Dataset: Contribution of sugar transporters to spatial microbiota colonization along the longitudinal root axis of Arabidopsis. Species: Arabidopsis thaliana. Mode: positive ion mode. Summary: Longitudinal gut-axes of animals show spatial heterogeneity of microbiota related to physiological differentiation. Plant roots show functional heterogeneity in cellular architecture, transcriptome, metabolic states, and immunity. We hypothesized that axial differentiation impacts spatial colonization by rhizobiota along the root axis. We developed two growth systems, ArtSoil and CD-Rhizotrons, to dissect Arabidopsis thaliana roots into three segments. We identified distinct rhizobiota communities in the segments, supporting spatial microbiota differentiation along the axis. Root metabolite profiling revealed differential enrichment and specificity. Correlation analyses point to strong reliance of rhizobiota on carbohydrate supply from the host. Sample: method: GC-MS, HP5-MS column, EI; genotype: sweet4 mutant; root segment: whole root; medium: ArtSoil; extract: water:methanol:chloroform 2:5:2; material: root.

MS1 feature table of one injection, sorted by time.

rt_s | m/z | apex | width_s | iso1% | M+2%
1263 | 259.0 | 2.1e3 | 2 | - | -
1263 | 316.1 | 2.0e3 | 2 | - | -
1267 | 111.1 | 8.1e3 | 2 | - | -
1267 | 83.1 | 7.5e3 | 2 | - | -
1267 | 97.1 | 7.2e3 | 2 | - | -
1267 | 98.0 | 5.3e3 | 2 | - | -
1267 | 159.0 | 4.1e3 | 2 | 15 | -
1267 | 139.1 | 4.0e3 | 1 | - | -
1267 | 112.1 | 3.8e3 | 2 | - | -
1267 | 84.0 | 3.6e3 | 2 | - | -
1267 | 157.0 | 3.1e3 | 2 | - | -
1267 | 215.1 | 2.5e3 | 2 | - | -
1267 | 125.1 | 2.5e3 | 2 | - | -
1267 | 170.1 | 2.4e3 | 2 | - | -
1267 | 201.1 | 1.3e4 | 1 | 25 | -
1267 | 341.2 | 1.0e4 | 2 | 33 | -
1267 | 357.3 | 7.6e3 | 2 | 29 | 10
1267 | 247.1 | 6.2e3 | 2 | 27 | -
1267 | 213.1 | 6.1e3 | 1 | 23 | -
1267 | 71.1 | 5.9e3 | 2 | - | -
1267 | 145.1 | 5.9e3 | 2 | - | -
1267 | 95.0 | 5.9e3 | 2 | - | -
1267 | 85.1 | 5.4e3 | 2 | - | -
1267 | 70.1 | 4.2e3 | 2 | - | -
1267 | 143.0 | 4.1e3 | 2 | - | -
1267 | 229.1 | 3.6e3 | 2 | - | -
1267 | 132.0 | 3.5e3 | 2 | - | -
1267 | 246.1 | 3.3e3 | 1 | - | -
1267 | 109.0 | 3.3e3 | 2 | - | -
1267 | 123.1 | 3.2e3 | 2 | - | -
1267 | 325.2 | 3.0e3 | 2 | 24 | -
1267 | 82.0 | 2.9e3 | 2 | - | -
1267 | 156.0 | 2.9e3 | 2 | - | -
1267 | 497.4 | 2.6e3 | 1 | 42 | 18
1267 | 231.1 | 2.5e3 | 2 | - | -
1267 | 172.1 | 2.2e3 | 2 | - | -
1267 | 288.1 | 2.0e3 | 1 | - | -
1267 | 228.1 | 2.0e3 | 2 | - | -
1267 | 113.1 | 3.6e3 | 2 | - | -
1271 | 170.1 | 3.0e3 | 3 | - | -
1271 | 125.1 | 2.4e3 | 4 | - | -
1271 | 116.0 | 2.2e3 | 3 | - | -
1271 | 257.1 | 2.1e3 | 4 | - | -
1272 | 201.1 | 1.6e4 | 3 | - | -
1272 | 341.3 | 1.3e4 | 3 | 29 | -
1272 | 97.1 | 9.2e3 | 3 | - | -
1272 | 83.1 | 8.9e3 | 3 | - | -
1272 | 71.1 | 8.7e3 | 3 | - | -
1272 | 159.0 | 7.8e3 | 2 | 18 | -
1272 | 145.1 | 7.6e3 | 2 | - | -
1272 | 247.1 | 7.4e3 | 2 | 25 | -
1272 | 98.1 | 6.5e3 | 3 | - | -
1272 | 85.1 | 6.3e3 | 3 | - | -
1272 | 70.1 | 5.8e3 | 2 | - | -
1272 | 132.0 | 5.8e3 | 3 | - | -
1272 | 246.1 | 5.8e3 | 2 | - | -
1272 | 231.1 | 5.3e3 | 2 | - | -
1272 | 143.0 | 5.2e3 | 2 | 19 | -
1272 | 112.1 | 5.1e3 | 3 | - | -
1272 | 113.1 | 5.1e3 | 3 | - | -
1272 | 139.0 | 4.8e3 | 3 | - | -
1272 | 84.0 | 4.5e3 | 3 | - | -
1272 | 91.0 | 4.2e3 | 3 | - | -
1272 | 202.1 | 4.0e3 | 3 | - | -
1272 | 228.1 | 4.0e3 | 2 | - | -
1272 | 157.0 | 3.7e3 | 3 | - | -
1272 | 123.1 | 3.7e3 | 3 | - | -
1272 | 82.0 | 3.6e3 | 3 | - | -
1272 | 171.0 | 3.3e3 | 3 | - | -
1272 | 215.1 | 3.0e3 | 2 | - | -
1272 | 137.1 | 2.6e3 | 3 | - | -
1272 | 138.1 | 2.1e3 | 2 | - | -
1272 | 210.1 | 2.0e3 | 3 | - | -
1272 | 357.3 | 1.1e4 | 2 | 35 | 9
1272 | 129.0 | 1.1e4 | 3 | - | -
1272 | 131.0 | 1.1e4 | 2 | - | -
1272 | 117.0 | 9.3e3 | 3 | 16 | -
1272 | 213.1 | 9.2e3 | 2 | 21 | -
1272 | 95.1 | 6.3e3 | 3 | - | -
1272 | 169.1 | 5.9e3 | 3 | - | -
1272 | 229.1 | 4.4e3 | 3 | - | -
1272 | 172.1 | 4.3e3 | 2 | - | -
1272 | 173.0 | 4.3e3 | 3 | - | -
1272 | 81.1 | 4.2e3 | 3 | - | -
1272 | 497.4 | 3.1e3 | 3 | 41 | 15
1272 | 266.2 | 2.8e3 | 3 | - | -
1272 | 154.0 | 2.7e3 | 3 | - | -
1272 | 249.1 | 2.5e3 | 3 | - | -
1272 | 230.1 | 2.1e3 | 3 | - | -
1272 | 111.1 | 1.2e4 | 3 | - | -
1272 | 325.2 | 3.4e3 | 3 | - | -
1272 | 356.2 | 2.1e3 | 3 | - | -
1272 | 155.0 | 2.0e3 | 4 | - | -
1273 | 185.1 | 9.3e3 | 2 | 22 | 10
1273 | 109.1 | 4.5e3 | 3 | - | -
1273 | 99.1 | 3.6e3 | 3 | - | -
1273 | 156.1 | 4.7e3 | 3 | - | -
1273 | 414.3 | 2.9e3 | 2 | 43 | 20
1273 | 395.4 | 2.6e3 | 2 | 32 | -
1273 | 72.0 | 2.1e3 | 4 | - | -
